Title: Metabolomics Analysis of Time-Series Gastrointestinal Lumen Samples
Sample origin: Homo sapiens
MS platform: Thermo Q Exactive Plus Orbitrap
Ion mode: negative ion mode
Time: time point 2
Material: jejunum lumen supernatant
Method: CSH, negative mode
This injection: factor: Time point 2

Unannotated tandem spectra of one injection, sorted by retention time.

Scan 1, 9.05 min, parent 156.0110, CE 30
- tall (50-100%): 156.0110
- medium (15-50%): 92.0490
- short (0-15%): 78.9719, 79.9794

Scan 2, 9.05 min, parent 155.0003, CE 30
- tall (50-100%): 72.9915
- medium (15-50%): 73.0278
- short (0-15%): 81.6850, 108.4985

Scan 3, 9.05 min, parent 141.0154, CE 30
- tall (50-100%): 74.0003, 87.7200, 129.5316, 136.1395

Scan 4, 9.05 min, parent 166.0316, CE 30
- tall (50-100%): 83.3570

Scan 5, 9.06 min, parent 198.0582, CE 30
- tall (50-100%): 198.0581
- short (0-15%): 103.9164, 134.0957, 156.0112, 177.9275

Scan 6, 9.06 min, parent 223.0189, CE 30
- tall (50-100%): 141.0154
- short (0-15%): 74.9280, 99.0048, 129.0127, 141.0510, 171.0532

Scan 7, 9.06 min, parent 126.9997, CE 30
- tall (50-100%): 76.5311, 90.6826, 93.2764, 109.9152, 116.5089

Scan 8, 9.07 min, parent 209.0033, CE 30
- tall (50-100%): 126.9997
- medium (15-50%): 141.0156
- short (0-15%): 84.0063, 84.9891, 118.9518, 127.0361, 166.9827, 172.9558

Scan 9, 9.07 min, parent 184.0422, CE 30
- tall (50-100%): 184.0422
- short (0-15%): 76.9685, 94.9788, 166.0315, 182.0257

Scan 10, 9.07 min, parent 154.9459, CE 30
- tall (50-100%): 154.9460
- short (0-15%): 72.9917, 73.0277

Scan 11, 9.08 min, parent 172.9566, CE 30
- tall (50-100%): 154.9458
- medium (15-50%): 172.9565
- short (0-15%): 76.9685, 154.9154

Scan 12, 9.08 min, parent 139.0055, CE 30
- tall (50-100%): 96.9584
- medium (15-50%): 139.0052
- short (0-15%): 71.1916, 102.1812
